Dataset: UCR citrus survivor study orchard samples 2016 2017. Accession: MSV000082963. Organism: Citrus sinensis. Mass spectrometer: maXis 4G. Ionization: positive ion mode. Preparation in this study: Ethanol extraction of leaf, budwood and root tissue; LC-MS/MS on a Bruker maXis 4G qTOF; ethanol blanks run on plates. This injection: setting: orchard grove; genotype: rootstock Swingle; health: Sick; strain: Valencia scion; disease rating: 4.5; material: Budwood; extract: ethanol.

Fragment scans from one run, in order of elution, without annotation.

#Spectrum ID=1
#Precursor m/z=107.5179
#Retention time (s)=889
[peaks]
1) (95.0120 | 999)
2) (86.0070 | 617)
3) (96.0111 | 590)
4) (87.0060 | 339)
5) (104.0180 | 284)
6) (76.9994 | 186)
7) (94.0124 | 186)
8) (99.0126 | 153)
9) (90.9482 | 120)
10) (97.9940 | 109)
//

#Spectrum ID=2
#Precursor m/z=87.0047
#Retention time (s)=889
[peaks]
1) (87.0061 | 999)
2) (85.0065 | 218)
//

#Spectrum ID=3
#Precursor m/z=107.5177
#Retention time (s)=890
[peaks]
1) (95.0135 | 999)
2) (86.0066 | 809)
3) (87.0048 | 487)
4) (96.0102 | 215)
5) (77.0035 | 157)
6) (104.0159 | 116)
7) (104.9934 | 107)
8) (98.0119 | 95)
9) (100.9321 | 91)
10) (88.9533 | 83)
//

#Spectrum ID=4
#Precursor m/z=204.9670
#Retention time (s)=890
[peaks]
1) (192.0386 | 999)
2) (204.9669 | 340)
3) (160.0187 | 303)
4) (185.0570 | 223)
5) (172.0251 | 213)
6) (181.0317 | 213)
7) (114.9719 | 200)
8) (181.9569 | 176)
9) (163.0219 | 160)
10) (146.9594 | 137)
//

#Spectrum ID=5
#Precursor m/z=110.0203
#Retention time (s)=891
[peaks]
1) (87.0046 | 999)
2) (96.0099 | 781)
3) (99.0133 | 328)
4) (110.0206 | 135)
5) (105.0155 | 97)
6) (98.0137 | 84)
7) (77.9996 | 80)
8) (86.0076 | 57)
9) (95.0118 | 41)
//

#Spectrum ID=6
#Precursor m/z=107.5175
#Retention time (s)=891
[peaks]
1) (95.0127 | 999)
2) (86.0063 | 600)
3) (96.0098 | 196)
4) (87.0050 | 166)
5) (90.9477 | 102)
6) (105.0162 | 55)
7) (80.9476 | 51)
8) (95.0845 | 44)
9) (97.0134 | 42)
//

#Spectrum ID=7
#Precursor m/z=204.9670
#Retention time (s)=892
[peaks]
1) (192.0393 | 999)
2) (114.9724 | 483)
3) (185.0566 | 187)
4) (172.0263 | 183)
5) (131.9833 | 142)
6) (117.9158 | 138)
7) (126.9630 | 131)
8) (153.0369 | 131)
9) (108.9583 | 127)
10) (183.0312 | 123)
//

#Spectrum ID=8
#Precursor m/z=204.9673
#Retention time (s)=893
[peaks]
1) (192.0379 | 999)
2) (172.0280 | 440)
3) (160.0150 | 385)
4) (185.0585 | 225)
5) (146.9631 | 222)
6) (114.9736 | 208)
7) (163.9379 | 201)
8) (183.0417 | 194)
9) (157.0637 | 170)
10) (169.0263 | 140)
//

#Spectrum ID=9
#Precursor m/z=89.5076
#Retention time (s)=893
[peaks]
1) (87.0048 | 999)
2) (86.0065 | 58)
//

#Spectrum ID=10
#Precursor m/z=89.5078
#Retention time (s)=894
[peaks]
1) (87.0048 | 999)
2) (86.0066 | 88)
3) (78.0010 | 42)
//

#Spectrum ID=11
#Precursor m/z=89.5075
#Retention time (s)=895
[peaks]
1) (87.0045 | 999)
2) (86.0071 | 59)
3) (78.0001 | 54)
//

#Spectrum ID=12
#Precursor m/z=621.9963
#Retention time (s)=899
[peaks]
1) (398.9514 | 999)
2) (243.9350 | 977)
3) (336.9635 | 955)
4) (351.9536 | 803)
5) (182.9700 | 738)
6) (587.9561 | 695)
7) (289.9246 | 673)
8) (563.6870 | 673)
9) (290.9250 | 651)
10) (375.9563 | 608)
//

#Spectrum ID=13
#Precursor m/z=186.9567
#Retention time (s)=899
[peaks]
1) (181.9504 | 999)
2) (163.9421 | 667)
3) (135.9470 | 477)
4) (153.9558 | 460)
5) (145.9305 | 444)
6) (136.9550 | 321)
7) (146.9609 | 308)
8) (114.9705 | 279)
9) (117.9810 | 264)
10) (118.9424 | 251)
//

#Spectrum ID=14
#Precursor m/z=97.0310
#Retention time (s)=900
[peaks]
1) (87.0045 | 999)
2) (86.0085 | 93)
3) (90.9487 | 87)
//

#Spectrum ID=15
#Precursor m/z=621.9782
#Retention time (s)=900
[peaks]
1) (267.9440 | 999)
2) (540.0198 | 804)
3) (289.9499 | 738)
4) (350.9452 | 717)
5) (204.9724 | 695)
6) (558.0111 | 695)
7) (247.9352 | 673)
8) (285.9485 | 651)
9) (523.1490 | 651)
10) (371.9738 | 630)
//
